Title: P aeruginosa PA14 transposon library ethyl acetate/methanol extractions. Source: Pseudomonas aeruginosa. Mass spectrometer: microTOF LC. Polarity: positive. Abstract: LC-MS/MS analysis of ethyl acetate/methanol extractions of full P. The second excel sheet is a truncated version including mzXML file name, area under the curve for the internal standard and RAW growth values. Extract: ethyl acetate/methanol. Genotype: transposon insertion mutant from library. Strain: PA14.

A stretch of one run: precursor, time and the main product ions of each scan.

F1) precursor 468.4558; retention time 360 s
{"mass": [368.3539, 311.2988, 369.3657, 102.0932, 328.3254, 85.0654, 312.2988, 235.2033, 370.3723, 371.1700],
 "ab": [100.0, 54.6, 21.6, 14.8, 12.7, 11.8, 9.9, 8.2, 7.5, 7.5]}

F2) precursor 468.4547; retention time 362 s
{"mass": [368.3516, 311.2959, 328.3174, 312.3016, 102.0931, 369.3560, 370.3574, 123.1252, 121.1038, 329.3310],
 "ab": [100.0, 74.5, 37.8, 24.7, 20.3, 19.0, 14.1, 9.4, 8.9, 8.6]}

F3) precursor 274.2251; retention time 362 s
{"mass": [159.0697, 259.1972, 272.1994, 258.1889, 172.0746, 244.1655, 175.0681, 209.7814, 203.1328, 217.1660],
 "ab": [100.0, 99.0, 71.2, 60.8, 58.8, 53.6, 51.6, 34.0, 32.0, 30.9]}

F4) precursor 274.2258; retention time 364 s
{"mass": [258.1839, 272.2066, 259.1943, 230.1520, 175.0664, 188.0763, 200.1101, 159.0708, 260.2035, 218.1724],
 "ab": [100.0, 77.5, 39.8, 20.4, 19.9, 16.8, 15.7, 13.1, 12.0, 11.0]}

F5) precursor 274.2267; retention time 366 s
{"mass": [258.1886, 259.1893, 244.1711, 272.2069, 175.0665, 271.1108, 159.0686, 202.0986, 170.0545, 173.0934],
 "ab": [100.0, 61.7, 31.2, 23.3, 22.9, 14.2, 13.4, 13.4, 11.9, 11.1]}

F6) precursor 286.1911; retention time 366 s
{"mass": [175.0645, 186.0536, 188.0735, 187.0597, 129.0654, 200.0703, 201.0830, 161.0426, 258.1511, 146.0633],
 "ab": [100.0, 65.5, 59.4, 25.0, 21.7, 18.9, 18.9, 16.7, 16.7, 16.1]}

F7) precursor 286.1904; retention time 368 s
{"mass": [186.0571, 175.0598, 187.0555, 159.0712, 188.0728, 131.0715, 245.1791, 130.0664, 196.2070, 201.0939],
 "ab": [100.0, 36.1, 25.0, 19.3, 17.6, 16.0, 15.2, 14.7, 14.3, 12.7]}

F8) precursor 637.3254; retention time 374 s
{"mass": [581.2426, 337.0260, 393.0867, 525.1794, 582.2489, 147.1181, 526.1728, 469.1229, 239.0551, 338.0285],
 "ab": [100.0, 46.2, 37.3, 35.4, 28.1, 14.1, 12.6, 12.3, 9.1, 8.6]}

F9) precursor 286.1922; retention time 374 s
{"mass": [175.0637, 186.0524, 187.0599, 284.3342, 188.0739, 202.0895, 147.0674, 200.0650, 176.0662, 174.0649],
 "ab": [100.0, 79.8, 47.1, 37.9, 36.6, 33.3, 32.0, 22.9, 21.6, 20.9]}

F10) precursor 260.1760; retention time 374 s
{"mass": [175.0631, 186.0534, 155.0890, 136.0732, 162.0553, 188.0794, 189.0772, 190.0864, 202.0895, 187.0668],
 "ab": [100.0, 58.8, 47.0, 42.6, 42.6, 42.6, 39.7, 36.8, 35.3, 33.8]}

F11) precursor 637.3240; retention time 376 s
{"mass": [581.2432, 337.0228, 393.0857, 525.1790, 582.2384, 147.1167, 239.0473, 175.0191, 295.1150, 338.0258],
 "ab": [100.0, 64.3, 54.5, 38.7, 23.1, 20.6, 12.0, 10.9, 10.5, 9.4]}

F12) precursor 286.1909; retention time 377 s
{"mass": [186.0583, 188.0706, 175.0645, 146.0616, 258.1921, 166.0637, 272.2033, 83.0875, 168.0656, 158.0638],
 "ab": [100.0, 76.4, 57.1, 28.3, 27.7, 18.3, 18.3, 15.7, 15.7, 15.2]}

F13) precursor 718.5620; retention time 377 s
{"mass": [577.5195, 578.5269, 339.2969, 282.2850, 391.2050, 247.2396, 342.2246, 659.2748, 715.5022, 499.7090],
 "ab": [100.0, 31.5, 26.0, 17.7, 13.8, 11.8, 11.8, 11.8, 11.8, 11.0]}

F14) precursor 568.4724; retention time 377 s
{"mass": [368.3536, 339.2715, 369.3594, 311.2979, 354.3332, 288.1915, 255.1389, 210.0955, 227.0821, 368.8714],
 "ab": [100.0, 39.8, 24.5, 17.0, 10.5, 10.2, 9.9, 9.5, 9.5, 9.2]}

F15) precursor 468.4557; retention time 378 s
{"mass": [368.3570, 311.2929, 328.3202, 312.3072, 369.3546, 370.3629, 102.0930, 123.1180, 423.1566, 149.1304],
 "ab": [100.0, 66.9, 21.8, 19.0, 14.6, 12.3, 10.1, 7.9, 7.9, 6.9]}

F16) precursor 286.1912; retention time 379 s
{"mass": [186.0548, 272.1967, 273.2092, 188.0675, 175.0593, 200.0736, 174.0631, 189.0768, 212.1046, 159.0708],
 "ab": [100.0, 31.1, 31.1, 27.0, 24.6, 19.4, 14.1, 14.1, 13.3, 10.1]}

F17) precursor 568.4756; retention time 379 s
{"mass": [368.3562, 311.2933, 286.1852, 296.3117, 369.3604, 243.1272, 450.4210, 123.1180, 288.0319, 298.2128],
 "ab": [100.0, 36.4, 14.2, 12.0, 11.1, 10.2, 9.9, 9.3, 9.3, 8.3]}

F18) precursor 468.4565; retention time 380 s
{"mass": [368.3553, 311.2960, 312.2928, 369.3578, 328.3140, 102.0911, 85.0627, 329.3116, 128.1111, 382.2407],
 "ab": [100.0, 71.3, 18.6, 17.3, 14.2, 11.5, 10.7, 7.2, 7.0, 6.8]}

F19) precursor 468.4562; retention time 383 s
{"mass": [368.3547, 311.2951, 328.3177, 369.3545, 312.2967, 102.0910, 412.3883, 128.1040, 299.2708, 329.3259],
 "ab": [100.0, 62.1, 32.5, 31.9, 14.9, 9.7, 6.6, 6.0, 6.0, 5.8]}

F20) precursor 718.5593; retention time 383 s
{"mass": [577.5165, 578.5252, 282.2742, 265.2492, 85.1039, 308.2980, 239.2350, 339.2861, 313.2671, 579.5113],
 "ab": [100.0, 28.4, 18.5, 13.7, 12.1, 9.9, 9.8, 9.8, 9.4, 9.2]}

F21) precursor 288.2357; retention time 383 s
{"mass": [272.2005, 286.1802, 175.0650, 186.0598, 273.2071, 258.1883, 245.1791, 260.1620, 200.0738, 188.0719],
 "ab": [100.0, 71.6, 50.3, 49.1, 39.9, 39.0, 19.8, 16.9, 16.3, 12.1]}

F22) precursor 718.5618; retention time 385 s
{"mass": [577.5165, 578.5220, 313.2712, 265.2535, 579.5224, 339.2919, 121.1036, 239.2297, 282.2794, 177.1670],
 "ab": [100.0, 31.5, 14.0, 12.8, 9.4, 8.9, 8.4, 8.1, 6.4, 5.5]}

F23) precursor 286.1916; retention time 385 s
{"mass": [186.0558, 146.0627, 175.0637, 272.2003, 147.0693, 189.0767, 162.0549, 284.3174, 188.0776, 121.0966],
 "ab": [100.0, 36.3, 33.0, 19.1, 18.0, 17.0, 14.4, 12.9, 9.8, 9.3]}

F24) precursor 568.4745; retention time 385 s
{"mass": [368.3513, 369.3534, 294.0607, 311.2899, 102.0929, 312.2971, 559.8922, 97.1063, 370.3404, 248.2422],
 "ab": [100.0, 26.7, 25.9, 20.6, 15.3, 13.0, 8.8, 8.1, 7.9, 7.5]}

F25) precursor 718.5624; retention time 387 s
{"mass": [577.5201, 578.5179, 282.2784, 579.5257, 266.2560, 121.1037, 308.2899, 265.2500, 339.2862, 247.2393],
 "ab": [100.0, 37.6, 11.3, 11.3, 9.6, 9.2, 9.2, 8.5, 7.3, 7.1]}

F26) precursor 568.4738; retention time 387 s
{"mass": [368.3548, 311.2970, 568.4654, 370.3612, 294.0562, 369.3617, 394.3689, 81.0665, 320.1766, 525.4445],
 "ab": [100.0, 66.3, 21.3, 15.1, 13.5, 13.3, 11.9, 11.0, 9.2, 8.7]}

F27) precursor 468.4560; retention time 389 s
{"mass": [368.3560, 311.2954, 328.3225, 369.3595, 102.0884, 412.3764, 312.3029, 466.5287, 412.1381, 465.2775],
 "ab": [100.0, 62.2, 44.1, 35.1, 12.2, 11.7, 7.4, 6.8, 5.9, 5.4]}

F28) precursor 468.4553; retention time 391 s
{"mass": [368.3535, 311.2946, 369.3577, 328.3221, 102.0933, 313.3027, 317.1276, 186.2134, 329.3239, 449.3133],
 "ab": [100.0, 55.2, 36.1, 29.7, 17.1, 10.5, 7.5, 7.4, 6.6, 6.4]}

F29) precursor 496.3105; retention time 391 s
{"mass": [396.3848, 493.3178, 454.2853, 290.1240, 111.1133, 269.0995, 363.1942, 339.3259, 270.1775, 100.0745],
 "ab": [100.0, 58.5, 56.6, 54.7, 50.9, 49.1, 49.1, 47.2, 45.3, 43.4]}

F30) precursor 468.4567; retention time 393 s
{"mass": [368.3514, 311.2980, 328.3211, 369.3560, 312.2993, 329.3253, 102.0939, 89.0768, 313.1646, 121.1036],
 "ab": [100.0, 49.0, 20.3, 13.2, 13.0, 8.8, 8.6, 5.7, 4.9, 4.6]}

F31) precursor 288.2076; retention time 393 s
{"mass": [186.0570, 286.1799, 175.0656, 147.0656, 188.0668, 176.0743, 187.0599, 198.0861, 202.0891, 201.0756],
 "ab": [100.0, 63.5, 48.8, 29.0, 25.6, 25.3, 19.8, 18.8, 16.7, 14.3]}

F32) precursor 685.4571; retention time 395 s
{"mass": [360.3208, 497.3318, 296.3120, 327.2290, 283.1635, 610.3744, 195.0925, 311.1289, 552.3325, 432.0534],
 "ab": [100.0, 100.0, 86.1, 86.1, 83.3, 83.3, 75.0, 75.0, 75.0, 69.4]}

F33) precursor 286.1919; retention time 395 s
{"mass": [186.0553, 175.0635, 146.0641, 189.0805, 188.0759, 284.3101, 184.0711, 214.0866, 147.0750, 170.0627],
 "ab": [100.0, 50.0, 27.9, 26.5, 23.5, 23.5, 17.2, 15.7, 14.7, 12.7]}

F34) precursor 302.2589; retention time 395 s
{"mass": [286.2272, 287.2246, 271.1735, 212.2348, 188.0704, 228.1018, 173.1016, 300.2402, 212.1048, 91.0548],
 "ab": [100.0, 50.4, 34.2, 33.3, 31.6, 31.6, 30.8, 25.6, 23.9, 22.2]}

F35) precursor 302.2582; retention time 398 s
{"mass": [287.2215, 286.2186, 300.2309, 172.0802, 288.2339, 246.1882, 226.1615, 174.0506, 273.2137, 285.2052],
 "ab": [100.0, 91.6, 42.1, 41.1, 32.6, 31.6, 27.4, 26.3, 26.3, 26.3]}

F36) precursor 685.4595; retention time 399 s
{"mass": [440.2130, 441.2132, 664.4304, 363.7286, 571.1393, 553.2916, 380.0632, 683.2917, 496.2918, 376.7527],
 "ab": [100.0, 83.3, 75.0, 68.7, 66.6, 62.5, 56.2, 52.1, 43.7, 41.7]}

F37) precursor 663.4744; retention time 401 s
{"mass": [495.2649, 551.3290, 496.2628, 439.2017, 552.3306, 383.1388, 607.3929, 608.3922, 440.2120, 553.3446],
 "ab": [100.0, 96.0, 58.4, 55.6, 32.6, 31.2, 27.9, 21.0, 12.8, 11.1]}

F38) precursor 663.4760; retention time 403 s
{"mass": [495.2665, 551.3319, 439.2041, 552.3284, 607.3960, 496.2640, 383.1475, 608.4016, 440.2138, 497.2679],
 "ab": [100.0, 68.4, 62.7, 29.3, 27.3, 23.3, 20.9, 10.0, 9.7, 8.0]}

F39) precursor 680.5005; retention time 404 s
{"mass": [495.2701, 551.3268, 439.2079, 607.3950, 663.4568, 608.3909, 383.1352, 440.2118, 496.2726, 295.8187],
 "ab": [100.0, 79.1, 55.0, 31.6, 29.9, 22.3, 21.3, 19.6, 18.9, 13.4]}

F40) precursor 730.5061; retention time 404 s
{"mass": [686.4396, 687.4431, 685.4377, 688.4532, 720.7456, 704.4592, 271.2577, 280.2326, 284.1836],
 "ab": [100.0, 42.4, 39.9, 10.1, 6.8, 4.6, 3.7, 3.2, 3.1]}

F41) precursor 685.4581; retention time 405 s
{"mass": [496.2690, 497.2776, 553.3378, 188.1058, 440.2079, 89.0564, 113.1382, 362.1751, 199.0747, 609.3797],
 "ab": [100.0, 60.8, 51.9, 50.6, 48.1, 45.6, 44.3, 41.8, 40.5, 39.2]}

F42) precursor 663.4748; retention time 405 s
{"mass": [551.3283, 495.2675, 439.2044, 383.1433, 496.2684, 440.2049, 552.3320, 607.3879, 327.0916, 608.4064],
 "ab": [100.0, 98.8, 39.4, 36.0, 30.8, 30.5, 19.9, 17.7, 10.7, 8.9]}

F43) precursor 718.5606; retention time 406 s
{"mass": [577.5178, 578.5165, 282.2854, 308.2917, 339.2899, 239.2375, 321.2502, 385.8013, 687.4481, 123.1183],
 "ab": [100.0, 27.5, 26.3, 22.1, 11.9, 11.6, 10.4, 10.4, 9.9, 9.6]}

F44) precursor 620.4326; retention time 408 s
{"mass": [579.3242, 577.3487, 242.9593, 123.1184, 585.3795, 550.9120, 445.2299, 240.9665, 507.8500, 495.4021],
 "ab": [100.0, 97.4, 86.8, 79.0, 79.0, 73.7, 71.1, 68.4, 68.4, 63.2]}

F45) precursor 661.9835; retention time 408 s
{"mass": [495.2676, 551.3301, 439.2060, 607.3986, 552.3281, 496.2702, 440.2071, 383.1409, 327.0834, 384.1433],
 "ab": [100.0, 90.9, 60.2, 40.9, 29.2, 28.8, 21.8, 21.1, 15.8, 10.6]}

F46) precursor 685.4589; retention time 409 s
{"mass": [286.1749, 552.3842, 553.3486, 258.1715, 440.1974, 609.3989, 488.9813, 498.2708, 665.4662, 441.2302],
 "ab": [100.0, 78.4, 78.4, 68.6, 64.7, 60.8, 56.9, 54.9, 54.9, 51.0]}

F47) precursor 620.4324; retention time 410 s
{"mass": [242.9587, 177.1080, 577.3313, 352.6794, 188.1055, 430.2803, 221.1384, 585.5633, 421.2453, 316.1975],
 "ab": [100.0, 97.3, 67.1, 49.3, 48.0, 42.5, 41.1, 38.4, 37.0, 35.6]}

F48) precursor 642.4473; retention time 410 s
{"mass": [166.0883, 144.0790, 572.5420, 208.1598, 311.2978, 499.3385, 573.3964, 375.1892, 391.3037],
 "ab": [100.0, 90.3, 87.8, 82.9, 75.7, 65.9, 56.1, 46.4, 46.4]}

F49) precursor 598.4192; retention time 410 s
{"mass": [596.2951, 168.1068, 579.1954, 433.2337, 125.1349, 498.3278, 485.3377, 133.0859, 543.3967, 491.3379],
 "ab": [100.0, 19.3, 15.6, 14.6, 14.1, 12.7, 12.3, 10.9, 10.9, 10.4]}

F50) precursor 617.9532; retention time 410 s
{"mass": [240.9560, 176.0916, 89.0589, 242.9548, 331.1843, 445.2021, 365.3474, 438.4631, 428.2730, 290.0045],
 "ab": [100.0, 53.7, 49.2, 49.2, 49.2, 49.2, 43.3, 41.8, 40.3, 38.8]}

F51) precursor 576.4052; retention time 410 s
{"mass": [240.9690, 89.0589, 116.0239, 347.1829, 445.2088, 375.0723, 241.2034, 242.9886, 356.2193, 177.1249],
 "ab": [100.0, 87.9, 84.5, 72.4, 72.4, 67.2, 62.0, 60.3, 51.7, 50.0]}

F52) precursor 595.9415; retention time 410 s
{"mass": [166.0965, 147.1138, 377.2147, 283.1745, 481.2881, 479.2349, 545.2406, 133.0859, 287.1893, 593.8594],
 "ab": [100.0, 69.0, 69.0, 66.7, 64.3, 61.9, 61.9, 57.1, 52.4, 50.0]}

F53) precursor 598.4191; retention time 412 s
{"mass": [596.2913, 188.1051, 383.1629, 199.0920, 177.1076, 595.4395, 482.3365, 133.0930, 144.0833, 596.6107],
 "ab": [100.0, 30.8, 26.2, 24.6, 23.1, 23.1, 20.8, 20.0, 16.9, 16.2]}

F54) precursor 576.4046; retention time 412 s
{"mass": [403.2315, 323.0796, 203.1051, 376.0968, 260.1102, 305.0871, 544.2725, 429.3016, 503.6909, 235.0558],
 "ab": [100.0, 84.0, 79.5, 75.0, 72.7, 70.5, 70.5, 68.1, 68.1, 65.9]}

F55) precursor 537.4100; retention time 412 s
{"mass": [229.1520, 219.1708, 279.1555, 202.1071, 370.2115, 257.1683],
 "ab": [100.0, 93.8, 93.8, 87.5, 84.4, 65.6]}

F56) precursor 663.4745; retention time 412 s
{"mass": [495.2679, 551.3300, 439.2025, 440.2040, 383.1449, 496.2713, 607.3922, 327.0822, 608.3906, 552.3310],
 "ab": [100.0, 50.2, 49.7, 27.6, 23.7, 20.7, 18.1, 15.1, 12.6, 12.2]}

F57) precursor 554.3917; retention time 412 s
{"mass": [239.1350, 199.1280, 519.2875, 524.2959, 552.4055, 168.0073, 551.3954, 296.2956, 326.2838, 441.3364],
 "ab": [100.0, 77.8, 73.3, 71.1, 71.1, 64.5, 60.0, 53.3, 51.1, 42.2]}

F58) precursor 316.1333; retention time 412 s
{"mass": [260.0611, 197.0803, 262.0562, 154.0158, 261.0611, 244.0424, 300.2385, 126.0131, 121.0615, 186.0565],
 "ab": [100.0, 18.7, 13.2, 12.1, 11.6, 10.2, 9.9, 9.6, 8.8, 8.8]}

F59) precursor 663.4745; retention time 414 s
{"mass": [495.2665, 551.3284, 439.2048, 383.1395, 607.3889, 552.3347, 496.2674, 440.2068, 608.4023, 327.0837],
 "ab": [100.0, 84.4, 59.5, 41.0, 34.2, 26.1, 24.8, 12.5, 12.2, 9.3]}

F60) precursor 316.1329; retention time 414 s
{"mass": [260.0586, 262.0550, 261.0629, 300.2355, 231.0475, 135.0786, 184.0712, 107.0493, 79.0534, 234.0606],
 "ab": [100.0, 30.6, 19.6, 19.2, 18.4, 15.5, 15.5, 14.7, 14.3, 13.1]}

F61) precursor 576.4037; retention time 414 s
{"mass": [177.1147, 409.1473, 297.3115, 333.1708, 557.3774, 107.0462, 522.5034, 89.0529, 573.3843, 256.2191],
 "ab": [100.0, 93.3, 82.2, 77.8, 77.8, 75.6, 73.3, 71.1, 64.4, 60.0]}

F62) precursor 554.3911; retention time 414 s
{"mass": [551.6387, 551.3597, 146.0951, 107.0726, 312.1756, 399.1471, 511.3884, 175.0696, 289.1585, 221.1384],
 "ab": [100.0, 82.2, 80.0, 77.8, 77.8, 71.1, 68.9, 62.3, 51.1, 46.7]}

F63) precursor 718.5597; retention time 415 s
{"mass": [577.5152, 578.5297, 495.2657, 607.3956, 282.2850, 551.3260, 552.3402, 240.2442, 693.7281, 98.9808],
 "ab": [100.0, 26.2, 20.3, 18.3, 18.0, 12.1, 11.1, 9.4, 9.1, 8.9]}

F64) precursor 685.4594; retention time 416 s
{"mass": [497.2729, 553.3239, 608.4186, 552.3260, 496.2598, 329.0883, 439.2028, 532.8632, 610.4066, 440.2235],
 "ab": [100.0, 94.4, 57.7, 53.5, 50.7, 49.3, 47.9, 47.9, 43.7, 42.3]}

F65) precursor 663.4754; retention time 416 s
{"mass": [495.2672, 551.3293, 439.2030, 383.1394, 552.3315, 607.3929, 496.2731, 440.2079, 327.0810, 608.4003],
 "ab": [100.0, 84.6, 62.3, 35.7, 35.6, 27.1, 25.4, 18.6, 13.0, 11.8]}

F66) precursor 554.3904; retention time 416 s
{"mass": [551.6307, 552.6371, 166.0883, 200.1371, 133.0933, 298.3676, 551.3671, 185.0584, 191.1864, 440.2401],
 "ab": [100.0, 70.7, 62.0, 51.7, 50.0, 50.0, 50.0, 48.3, 46.5, 44.8]}

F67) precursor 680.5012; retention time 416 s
{"mass": [551.3279, 495.2666, 607.3890, 439.2026, 552.3314, 496.2723, 608.3978, 383.1424, 663.4526, 440.2058],
 "ab": [100.0, 73.3, 58.8, 51.6, 27.4, 25.5, 23.5, 21.5, 20.7, 19.0]}

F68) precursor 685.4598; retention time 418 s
{"mass": [643.2991, 644.2966, 683.2398, 552.3329, 497.2653, 645.3086, 385.1644, 496.2583, 162.1371, 384.1393],
 "ab": [100.0, 23.0, 11.7, 9.9, 8.3, 6.6, 6.2, 5.9, 5.6, 5.6]}

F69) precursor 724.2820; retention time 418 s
{"mass": [685.4424, 686.4457, 683.2360, 685.2339, 495.2678, 684.2410, 551.3316, 686.2416, 607.3980, 608.3992],
 "ab": [100.0, 27.8, 20.4, 8.0, 5.7, 5.3, 5.2, 3.7, 3.2, 3.2]}

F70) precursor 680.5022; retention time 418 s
{"mass": [495.2690, 439.2047, 551.3361, 607.3932, 608.4061, 552.3337, 383.1471, 663.4634, 496.2683, 643.2953],
 "ab": [100.0, 62.9, 62.9, 59.9, 40.6, 35.3, 32.2, 32.0, 31.5, 31.5]}

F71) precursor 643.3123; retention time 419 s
{"mass": [270.1369, 210.0687, 383.3153, 375.1975, 449.3289, 488.8568],
 "ab": [100.0, 96.3, 88.9, 77.8, 77.8, 77.8]}

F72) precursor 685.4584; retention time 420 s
{"mass": [643.3000, 644.2988, 645.3005, 608.3922, 497.2826, 683.2345, 496.2796, 633.1206, 646.3123, 552.3467],
 "ab": [100.0, 37.6, 9.7, 9.4, 9.2, 7.1, 6.8, 5.2, 5.0, 4.5]}

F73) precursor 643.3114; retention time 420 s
{"mass": [276.2475, 344.1514, 123.1119, 280.1216, 283.2621, 631.0054],
 "ab": [100.0, 82.7, 79.3, 75.8, 75.8, 72.4]}

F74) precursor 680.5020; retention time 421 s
{"mass": [495.2698, 551.3323, 607.3929, 439.2090, 496.2722, 643.2969, 383.1442, 608.3934, 663.4579, 552.3338],
 "ab": [100.0, 62.4, 54.0, 40.8, 40.8, 39.5, 34.1, 28.5, 23.1, 19.2]}

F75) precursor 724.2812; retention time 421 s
{"mass": [685.4400, 686.4407, 683.2357, 685.2372, 495.2676, 684.2399, 551.3367, 607.3966, 439.2053, 686.2296],
 "ab": [100.0, 28.0, 18.7, 8.8, 7.9, 7.5, 5.0, 4.6, 3.6, 3.4]}

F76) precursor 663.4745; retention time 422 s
{"mass": [495.2665, 551.3304, 439.2050, 383.1416, 607.3922, 496.2698, 552.3312, 440.2079, 327.0781, 608.3964],
 "ab": [100.0, 57.6, 47.2, 38.2, 28.7, 22.9, 21.8, 12.0, 10.6, 8.5]}

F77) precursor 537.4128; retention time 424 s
{"mass": [347.1825, 369.2169, 535.3730, 524.0776, 282.2847, 270.0306, 468.3024, 111.0460, 371.2071],
 "ab": [100.0, 90.6, 90.6, 87.5, 75.0, 71.9, 71.9, 65.7, 65.7]}

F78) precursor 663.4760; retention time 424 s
{"mass": [495.2664, 551.3300, 439.2017, 496.2677, 383.1443, 607.3891, 552.3299, 327.0818, 608.3904, 384.1483],
 "ab": [100.0, 74.9, 58.4, 37.4, 33.6, 30.7, 24.9, 20.4, 16.6, 9.6]}

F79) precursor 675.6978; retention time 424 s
{"mass": [338.3422, 321.3185, 339.3481, 322.3236, 303.3095, 114.0958, 551.3306, 268.2666, 198.1891, 212.1976],
 "ab": [100.0, 54.3, 31.4, 13.2, 11.5, 10.4, 9.8, 8.9, 8.0, 8.0]}

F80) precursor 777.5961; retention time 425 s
{"mass": [551.3142, 441.3168, 442.4087, 537.3954, 681.7928, 227.0921, 544.8680, 259.1041, 288.1944, 495.2580],
 "ab": [100.0, 83.0, 80.9, 61.7, 59.6, 55.3, 51.1, 48.9, 46.8, 42.5]}

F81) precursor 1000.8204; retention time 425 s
{"mass": [663.4548, 607.3929, 495.2660, 551.3290, 664.4575, 608.3954, 552.3317, 496.2688, 665.4608, 439.1985],
 "ab": [100.0, 92.8, 86.7, 83.9, 47.4, 33.7, 30.3, 24.8, 17.4, 8.6]}

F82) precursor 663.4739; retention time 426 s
{"mass": [495.2652, 551.3223, 439.2004, 496.2645, 552.3377, 607.3861, 608.3927, 383.1409, 440.2069, 327.0760],
 "ab": [100.0, 68.2, 63.3, 30.4, 27.7, 25.5, 23.0, 20.8, 18.7, 11.3]}

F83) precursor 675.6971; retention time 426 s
{"mass": [338.3405, 303.3045, 321.3152, 97.1013, 339.3406, 153.1263, 495.2753, 226.2250, 635.1696, 114.0957],
 "ab": [100.0, 26.8, 22.3, 17.5, 17.5, 15.3, 9.2, 8.6, 7.2, 7.0]}

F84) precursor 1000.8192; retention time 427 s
{"mass": [663.4518, 551.3271, 607.3875, 495.2655, 608.3948, 664.4522, 439.1945, 552.3321, 496.2663, 665.4605],
 "ab": [100.0, 91.0, 77.6, 73.0, 31.7, 30.9, 23.6, 19.6, 11.0, 7.2]}

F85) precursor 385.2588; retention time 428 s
{"mass": [273.1225, 160.9961, 102.0128, 274.1238, 118.9751, 275.1218, 161.9931, 162.9917, 231.0995],
 "ab": [100.0, 56.3, 18.9, 11.4, 6.6, 6.2, 5.0, 4.8, 3.4]}

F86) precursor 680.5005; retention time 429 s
{"mass": [495.2663, 551.3334, 607.3932, 383.1329, 663.4506, 496.2764, 439.2013, 608.3962, 552.3297, 288.1839],
 "ab": [100.0, 68.0, 61.5, 29.2, 25.5, 25.2, 24.6, 14.8, 14.1, 11.1]}

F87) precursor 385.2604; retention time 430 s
{"mass": [273.1235, 160.9975, 102.0131, 274.1250, 118.9735, 275.1190, 162.9921],
 "ab": [100.0, 60.8, 33.9, 12.4, 8.6, 6.9, 3.1]}

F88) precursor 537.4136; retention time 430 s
{"mass": [535.4031, 369.2045, 223.1327, 534.3304, 144.0220, 371.1930, 286.1849, 284.3333, 322.1292, 467.3642],
 "ab": [100.0, 41.8, 36.1, 31.2, 21.3, 20.6, 19.1, 18.4, 18.4, 18.4]}

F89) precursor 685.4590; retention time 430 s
{"mass": [496.2739, 608.4113, 439.1963, 341.7286, 200.1185, 251.2437, 552.3164, 211.1494, 411.2961, 272.2025],
 "ab": [100.0, 96.1, 82.3, 78.4, 68.6, 64.7, 64.7, 62.7, 62.7, 58.8]}

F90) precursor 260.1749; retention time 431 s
{"mass": [175.0649, 146.0562, 188.0739, 186.0555, 147.0643, 258.1811, 176.0826, 187.1011, 177.0736, 200.1095],
 "ab": [100.0, 45.1, 42.4, 34.7, 22.2, 19.4, 18.7, 18.7, 17.4, 16.7]}

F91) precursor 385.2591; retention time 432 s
{"mass": [273.1236, 160.9964, 102.0108, 274.1213, 118.9741, 126.0358, 161.9954, 275.1169, 162.9998, 231.1026],
 "ab": [100.0, 54.8, 32.2, 21.5, 13.1, 12.2, 8.3, 8.1, 5.8, 5.6]}

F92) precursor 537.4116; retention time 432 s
{"mass": [535.3979, 313.2688, 369.2353, 295.2478, 534.3337, 301.2025, 495.2999, 314.2726, 259.1855, 268.1896],
 "ab": [100.0, 27.7, 20.2, 18.1, 18.1, 17.0, 16.0, 14.9, 14.4, 14.4]}

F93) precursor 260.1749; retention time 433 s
{"mass": [175.0648, 147.0668, 258.1528, 186.0584, 146.0692, 159.0664, 188.0657, 199.0917, 134.0578, 172.0796],
 "ab": [100.0, 55.9, 44.6, 32.8, 31.1, 30.5, 17.0, 17.0, 15.8, 13.6]}

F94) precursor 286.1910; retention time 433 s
{"mass": [186.0552, 175.0634, 188.0717, 185.0837, 284.3223, 201.0842, 187.0621, 147.0723, 146.0560, 170.0954],
 "ab": [100.0, 73.6, 29.3, 27.8, 15.4, 15.0, 13.9, 11.0, 10.3, 9.9]}

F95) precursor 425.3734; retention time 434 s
{"mass": [423.3241, 407.2961, 392.2561, 376.2327, 117.0558],
 "ab": [100.0, 17.1, 4.7, 3.6, 3.3]}

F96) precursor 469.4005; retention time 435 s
{"mass": [172.1125, 467.3817, 437.3285, 167.0751, 450.3262, 197.9694, 431.4304, 264.0518, 298.2237, 394.3220],
 "ab": [100.0, 79.7, 61.0, 59.4, 56.3, 48.4, 48.4, 42.2, 42.2, 35.9]}

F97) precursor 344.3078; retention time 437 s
{"mass": [328.2657, 329.2679, 330.2721, 314.2449, 230.1523, 202.1189, 244.1786, 257.2292, 207.0478, 312.2273],
 "ab": [100.0, 51.5, 21.3, 19.9, 12.2, 9.3, 6.5, 6.5, 6.3, 6.3]}

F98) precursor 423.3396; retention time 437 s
{"mass": [407.2932, 391.2699, 405.2299, 336.2013, 135.1152, 351.2275, 295.1602, 408.2856, 377.2590, 161.0744],
 "ab": [100.0, 54.0, 33.3, 27.9, 26.1, 24.3, 22.5, 22.5, 19.8, 18.9]}

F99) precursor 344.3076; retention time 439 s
{"mass": [328.2639, 329.2736, 330.2733, 230.1519, 245.1880, 314.2557, 342.2317, 244.1810, 273.9714, 231.1593],
 "ab": [100.0, 37.9, 21.6, 16.4, 15.2, 11.5, 10.3, 7.2, 7.2, 6.3]}

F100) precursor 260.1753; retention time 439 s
{"mass": [175.0651, 188.0696, 258.1677, 147.0627, 162.0544, 146.0625, 230.7654, 177.0731, 134.0541, 176.0746],
 "ab": [100.0, 37.6, 26.2, 19.2, 18.8, 17.9, 17.5, 15.3, 14.4, 13.5]}
